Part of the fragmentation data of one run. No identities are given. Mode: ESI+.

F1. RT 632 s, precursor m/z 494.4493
Major, over 20%: 226.950, 427.312, 492.552, 242.281, 156.143, 452.505, 270.311, 433.268, 221.148, 270.285

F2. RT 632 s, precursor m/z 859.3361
Major, over 20%: 441.297
Moderate, 5 to 20%: 857.535, 856.561, 583.888, 840.607, 753.539, 153.055, 455.282, 711.301, 245.168

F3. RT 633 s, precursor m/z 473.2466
Major, over 20%: 193.121, 237.111, 471.106, 471.355, 172.115
Moderate, 5 to 20%: 193.161, 270.979, 459.277, 471.329, 135.118

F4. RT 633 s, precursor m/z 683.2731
Major, over 20%: 681.427, 680.446, 441.293, 226.951, 262.233, 613.344, 679.414, 108.080, 327.319, 149.069

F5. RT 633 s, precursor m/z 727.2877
Major, over 20%: 725.475, 686.436, 167.077, 441.288, 226.951, 387.251, 724.520, 315.211, 581.007, 713.724

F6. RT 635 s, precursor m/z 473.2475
Major, over 20%: 193.121, 237.110, 471.102, 238.113
Moderate, 5 to 20%: 194.123, 172.114, 459.281, 470.278, 430.068, 471.339

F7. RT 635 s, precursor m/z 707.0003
Major, over 20%: 373.095, 319.232, 356.068, 498.903, 639.418, 372.107, 297.083, 226.951, 704.794, 313.326

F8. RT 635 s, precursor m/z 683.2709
Major, over 20%: 681.436, 613.334, 500.340, 567.336, 216.113, 294.212, 275.141, 158.965, 429.076, 371.147

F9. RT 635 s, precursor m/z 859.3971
Major, over 20%: 441.296, 442.303
Moderate, 5 to 20%: 226.953, 857.543
Minor, up to 5%: 443.303, 855.749, 335.170, 571.338, 347.236, 401.942

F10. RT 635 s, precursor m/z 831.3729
Major, over 20%: 441.299, 413.267
Moderate, 5 to 20%: 442.297, 414.269, 829.535, 828.553, 443.296, 226.951, 362.929, 294.933

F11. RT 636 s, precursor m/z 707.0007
Major, over 20%: 447.116, 226.950, 371.106, 223.061, 372.101, 281.049, 431.079, 167.051, 432.077, 298.079

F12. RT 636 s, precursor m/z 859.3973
Major, over 20%: 441.297, 442.296
Moderate, 5 to 20%: 443.304, 315.162, 857.519, 226.949, 857.163, 796.769, 405.929, 227.135

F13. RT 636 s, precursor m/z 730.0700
Major, over 20%: 727.457, 728.461
Moderate, 5 to 20%: 541.118, 726.483, 685.439, 726.125, 122.106, 147.121, 305.173, 341.013

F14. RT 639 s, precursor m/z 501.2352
Major, over 20%: 263.162, 226.953, 203.105, 499.369, 264.165, 319.221, 320.224
Moderate, 5 to 20%: 175.017, 184.891, 443.274

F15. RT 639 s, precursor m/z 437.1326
Major, over 20%: 434.289, 435.294, 214.254, 315.168, 159.118, 203.187, 371.166, 269.131, 320.870, 341.230

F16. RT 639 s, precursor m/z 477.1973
Major, over 20%: 337.156, 475.384, 236.136, 475.297, 347.256, 319.224, 459.273, 194.126, 287.051, 148.091

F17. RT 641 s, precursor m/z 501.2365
Major, over 20%: 203.106, 263.164, 226.950, 235.132, 264.163, 319.227, 175.020, 457.270, 204.107, 320.224

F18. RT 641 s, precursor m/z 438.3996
Major, over 20%: 375.071, 294.212, 436.295, 436.234, 149.027, 313.157, 243.289, 313.245, 315.168, 322.262

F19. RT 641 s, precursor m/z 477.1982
Major, over 20%: 475.332, 139.149, 461.349, 194.123, 441.324, 110.034, 329.717, 122.098, 221.138, 292.859

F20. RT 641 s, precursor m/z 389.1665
Major, over 20%: 374.236, 149.023, 387.194, 371.230, 238.911, 322.873, 113.134, 375.364, 253.079, 359.215

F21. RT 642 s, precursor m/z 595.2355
Major, over 20%: 538.304, 539.313, 523.286, 263.164, 235.131, 498.324, 226.961, 252.879, 520.292, 593.417

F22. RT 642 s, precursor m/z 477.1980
Major, over 20%: 337.152, 413.259, 389.207, 475.359, 319.247, 459.272, 222.128, 474.797, 133.093, 285.193

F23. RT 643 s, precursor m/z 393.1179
Major, over 20%: 149.023, 390.260, 167.036
Moderate, 5 to 20%: 391.279, 391.203, 361.905, 113.138, 121.031, 151.033, 166.807

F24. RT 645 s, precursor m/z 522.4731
Major, over 20%: 165.129, 441.299, 520.584, 477.309, 478.315, 520.400, 519.564, 518.571, 519.350, 226.952

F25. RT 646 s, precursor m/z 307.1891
Major, over 20%: 305.160

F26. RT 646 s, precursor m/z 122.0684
Major, over 20%: 107.073, 106.067
Moderate, 5 to 20%: 120.082, 102.853, 63.033, 108.075, 53.903, 103.956, 94.067, 115.019

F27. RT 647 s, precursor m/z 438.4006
Major, over 20%: 300.954, 95.087, 436.309, 302.970, 216.256, 113.056, 167.005, 320.232, 357.155, 242.287

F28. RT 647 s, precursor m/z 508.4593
Major, over 20%: 441.297, 256.265, 270.319, 284.293, 506.563, 381.193, 254.286, 347.155, 506.811, 268.293

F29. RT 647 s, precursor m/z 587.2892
Major, over 20%: 307.262
Moderate, 5 to 20%: 455.350, 585.420, 183.951, 555.392, 227.147, 181.086, 383.106, 291.016, 584.347

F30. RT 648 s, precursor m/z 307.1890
Major, over 20%: 305.159
Moderate, 5 to 20%: 305.211

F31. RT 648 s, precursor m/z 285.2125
Major, over 20%: 257.248, 258.250
Moderate, 5 to 20%: 239.238, 275.260, 153.128, 187.170, 276.262, 259.247, 178.154, 99.118

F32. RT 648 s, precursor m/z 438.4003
Major, over 20%: 301.173, 231.225, 315.158, 371.169, 320.862, 214.254, 435.291, 233.887, 288.130, 355.895

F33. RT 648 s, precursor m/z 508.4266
Major, over 20%: 256.263, 284.297, 441.295, 442.301, 156.077, 466.726, 423.277, 256.304, 421.228, 439.156

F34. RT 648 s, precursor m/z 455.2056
Major, over 20%: 413.265, 414.267, 175.016, 453.296
Moderate, 5 to 20%: 245.070, 275.118, 241.158, 415.262, 427.319, 218.921

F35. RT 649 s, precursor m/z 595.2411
Major, over 20%: 307.263, 308.264, 421.327, 235.133, 331.177, 158.964, 319.227, 347.257, 593.320
Moderate, 5 to 20%: 267.159

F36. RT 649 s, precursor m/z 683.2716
Major, over 20%: 265.137, 551.368, 407.248, 681.487, 614.324, 266.967, 681.427, 551.497, 441.222, 289.178

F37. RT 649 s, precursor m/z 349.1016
Major, over 20%: 307.262, 308.263, 347.126, 347.162
Moderate, 5 to 20%: 347.208, 347.259, 137.056, 347.294, 347.331, 140.915

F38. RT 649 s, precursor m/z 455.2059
Major, over 20%: 413.266, 352.281, 415.263, 414.269, 453.253, 255.057, 335.303
Moderate, 5 to 20%: 103.043, 225.128, 453.357

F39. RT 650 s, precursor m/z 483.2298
Major, over 20%: 441.297, 481.260, 481.550, 442.296, 480.549
Moderate, 5 to 20%: 443.303, 161.207, 480.121, 469.511, 297.222

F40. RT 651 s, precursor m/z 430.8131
Major, over 20%: 226.952, 158.965
Moderate, 5 to 20%: 415.251, 294.938, 149.026, 429.240, 428.287, 416.256, 429.280
Minor, up to 5%: 175.150

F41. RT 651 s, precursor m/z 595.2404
Major, over 20%: 226.953, 267.161, 289.158, 294.945, 362.920, 394.290, 393.291, 357.282, 548.269, 252.881

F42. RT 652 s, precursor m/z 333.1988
Major, over 20%: 331.213, 331.142, 331.097, 331.249, 231.174, 273.033
Moderate, 5 to 20%: 158.965, 270.164, 200.952, 221.974

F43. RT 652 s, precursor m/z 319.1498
Major, over 20%: 317.208, 317.119, 189.786, 293.690, 280.022, 303.143, 317.149, 184.888, 246.165, 279.127

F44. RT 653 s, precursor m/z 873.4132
Major, over 20%: 441.297, 455.315, 442.299, 226.950, 456.318, 438.499
Moderate, 5 to 20%: 634.889, 587.460, 869.560, 512.223

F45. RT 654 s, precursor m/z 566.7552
Major, over 20%: 430.915, 226.952, 362.927, 158.963, 294.939, 455.344, 363.931, 284.299
Moderate, 5 to 20%: 405.335, 318.258

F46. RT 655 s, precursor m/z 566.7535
Major, over 20%: 362.925, 226.952, 430.915, 158.965, 498.901, 520.581, 539.406, 564.626, 294.939
Moderate, 5 to 20%: 376.907

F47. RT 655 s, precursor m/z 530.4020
Major, over 20%: 241.155, 455.309, 245.115, 530.401, 528.296, 528.546, 528.417, 226.950, 441.318, 268.312

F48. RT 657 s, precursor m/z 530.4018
Major, over 20%: 226.952, 491.322, 527.372, 528.290, 455.309, 456.316, 158.963, 528.378, 527.285, 527.342

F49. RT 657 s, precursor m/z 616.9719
Major, over 20%: 615.451, 297.088, 614.339, 613.335, 300.067, 226.955, 356.074, 263.161, 299.091, 615.330

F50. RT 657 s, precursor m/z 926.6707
Major, over 20%: 494.565, 495.567, 508.575, 226.952
Moderate, 5 to 20%: 430.906, 227.951, 507.359, 252.876, 522.589, 455.314

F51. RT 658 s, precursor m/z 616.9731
Major, over 20%: 283.050, 300.058, 615.454, 613.335, 223.064, 281.050, 614.445, 357.067, 299.060, 207.035

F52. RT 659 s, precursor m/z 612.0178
Major, over 20%: 297.084, 299.063, 281.053, 355.072, 356.070, 223.064, 373.078, 225.044, 207.034, 374.090

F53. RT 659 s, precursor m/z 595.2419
Major, over 20%: 281.051, 355.070, 297.082, 223.060, 299.062, 593.367, 283.055, 356.079, 225.039, 298.088

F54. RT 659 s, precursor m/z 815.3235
Major, over 20%: 813.564, 813.518, 391.175, 522.599, 455.314, 388.864, 591.329, 369.105, 265.108, 226.950

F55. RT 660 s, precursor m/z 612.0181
Major, over 20%: 355.070, 281.051, 297.080, 299.064, 223.065, 371.107, 356.071, 300.065, 298.082, 207.033

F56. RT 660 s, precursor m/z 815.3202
Major, over 20%: 813.547, 813.624, 535.267, 349.206, 226.950, 811.791, 410.327, 291.101, 531.409, 813.817

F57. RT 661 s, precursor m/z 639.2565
Major, over 20%: 569.322, 283.270, 637.403, 121.105, 362.926, 637.476, 511.334, 457.374, 199.095, 235.128

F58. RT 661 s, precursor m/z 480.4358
Major, over 20%: 441.300, 442.306
Moderate, 5 to 20%: 184.889, 413.264, 293.193, 439.287, 477.316, 463.334, 166.101, 289.139

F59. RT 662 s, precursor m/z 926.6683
Major, over 20%: 494.566, 495.567
Moderate, 5 to 20%: 508.580, 226.953, 509.586, 522.597, 859.545, 235.131, 287.200, 493.409

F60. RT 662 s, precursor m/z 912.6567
Major, over 20%: 494.565, 495.568, 226.948
Moderate, 5 to 20%: 522.603, 362.924, 909.552, 910.537, 437.782, 601.263, 354.134

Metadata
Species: Cyanobacteria
Instrument: maXis
Preparation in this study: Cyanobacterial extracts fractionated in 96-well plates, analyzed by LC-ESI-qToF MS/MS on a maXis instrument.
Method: LC-ESI-qToF MS/MS, maXis
Dataset: Cyanobacteria
